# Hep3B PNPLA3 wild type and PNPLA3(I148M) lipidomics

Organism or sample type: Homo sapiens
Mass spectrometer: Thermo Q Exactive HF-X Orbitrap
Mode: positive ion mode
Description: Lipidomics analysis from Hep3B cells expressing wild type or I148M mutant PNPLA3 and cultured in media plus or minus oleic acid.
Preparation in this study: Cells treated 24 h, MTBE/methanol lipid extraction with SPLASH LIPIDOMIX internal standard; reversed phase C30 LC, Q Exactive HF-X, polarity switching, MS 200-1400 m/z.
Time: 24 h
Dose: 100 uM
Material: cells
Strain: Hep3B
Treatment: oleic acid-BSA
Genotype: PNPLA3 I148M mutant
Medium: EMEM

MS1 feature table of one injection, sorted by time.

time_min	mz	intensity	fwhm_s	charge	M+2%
11.05	789.006	2.0e6	7	-	-
11.05	1486.080	1.7e6	7	1	-
11.05	797.586	1.5e6	9	-	-
11.06	732.494	6.8e6	14	-	-
11.06	732.454	3.5e6	15	-	-
11.06	752.524	3.3e6	9	1	-
11.06	820.524	1.8e6	6	-	-
11.07	748.526	2.3e6	7	1	-
11.07	577.519	1.9e6	6	-	-
11.07	1422.052	1.8e6	7	-	-
11.07	1536.095	1.3e6	8	-	-
11.09	1564.131	5.4e6	7	1	-
11.09	549.487	2.9e6	17	1	-
11.09	783.488	2.7e6	8	-	-
11.09	783.657	2.6e6	8	-	-
11.09	1147.832	1.9e6	4	-	-
11.09	769.056	1.3e6	8	-	-
11.11	1513.099	2.0e6	6	-	-
11.11	1512.096	1.3e6	15	-	-
11.12	1538.107	1.7e6	9	1	-
11.12	1563.117	1.5e6	5	-	-
11.13	214.476	2.8e6	7	-	-
11.13	302.793	1.4e6	19	-	-
11.15	1448.069	2.2e6	15	1	-
11.15	202.143	1.4e6	12	-	-
11.16	830.568	7.1e6	11	-	-
11.16	1590.148	4.9e6	9	1	53
11.18	736.511	1.3e6	8	-	-
11.18	820.587	1.3e6	4	-	-
11.19	1616.161	3.3e6	10	1	67
11.19	1595.112	2.6e6	7	1	-
11.19	202.394	9.1e5	5	-	-
11.21	214.474	3.6e6	7	-	-
11.21	831.571	3.4e6	10	-	-
11.21	758.696	2.4e6	18	-	-
11.21	1621.125	2.4e6	5	1	-
11.21	796.525	2.0e6	18	-	-
11.21	708.599	1.4e6	12	-	-
11.21	302.791	1.3e6	23	-	-
11.21	202.148	1.3e6	12	-	-
11.22	842.569	3.9e6	6	1	-
11.22	1603.081	2.3e6	5	1	-
11.22	758.941	1.7e6	10	-	-
11.22	339.289	1.4e6	6	-	-
11.22	570.457	1.2e6	8	-	-
11.24	1472.067	6.0e6	10	1	84
11.24	524.504	2.3e6	6	-	-
11.24	506.494	1.6e6	8	-	-
11.24	651.536	1.0e6	4	-	-
11.25	1548.101	5.2e6	9	1	-
11.25	752.502	5.1e6	18	-	-
11.25	808.655	5.0e6	10	-	-
11.25	764.709	5.0e6	17	-	-
11.25	1480.038	4.4e6	5	1	-
11.25	758.673	4.4e6	23	-	-
11.25	1457.041	3.0e6	9	-	-
11.25	753.491	2.4e6	19	-	-
11.25	815.344	2.2e6	8	-	-
11.25	801.907	2.1e6	14	-	-
11.25	482.405	9.1e5	6	-	-
11.26	765.728	2.2e6	21	-	-
11.26	1629.088	1.2e6	6	-	-
11.28	759.654	4.3e6	24	-	-
11.28	758.185	2.1e6	18	-	-
11.29	1518.140	6.6e6	17	-	-
11.29	1574.115	4.7e6	12	1	65
11.29	1530.067	1.2e6	8	-	-
11.31	692.513	2.3e6	21	-	-
11.31	783.614	1.2e6	5	-	-
11.32	788.517	5.2e6	6	1	-
11.32	930.606	2.8e6	8	-	-
11.32	653.550	2.0e6	5	-	-
11.32	551.503	1.9e6	5	-	-
11.34	1645.127	3.7e6	7	1	60
11.34	760.375	3.4e6	7	-	-
11.34	1519.141	2.8e6	15	-	-
11.34	1529.064	2.0e6	7	-	-
11.34	761.365	1.6e6	9	-	-
11.34	341.305	1.0e6	7	-	-
11.37	909.546	2.5e6	6	1	-
11.37	778.537	2.2e6	12	1	-
11.37	802.607	1.9e6	13	-	-
11.37	1791.144	1.8e6	3	1	-
11.37	773.793	1.6e6	8	-	-
11.37	837.610	1.0e6	13	-	-
11.38	1482.055	3.8e6	8	1	54
11.38	772.776	3.3e6	10	-	-
11.38	214.471	3.0e6	16	-	-
11.38	1515.063	2.2e6	5	-	-
11.40	1554.068	3.6e6	8	-	-
11.41	1547.102	1.6e6	8	-	-
11.42	575.503	5.7e6	12	1	-
11.42	1558.086	2.3e6	8	1	59
11.42	758.954	1.5e6	9	-	-
11.42	850.558	1.1e6	11	-	-
11.44	1555.075	3.3e6	7	1	-
11.46	781.555	6.1e6	23	-	-
11.46	1593.165	2.2e6	18	-	-
11.46	1546.102	1.8e6	4	-	-
11.46	831.571	1.4e6	18	-	-
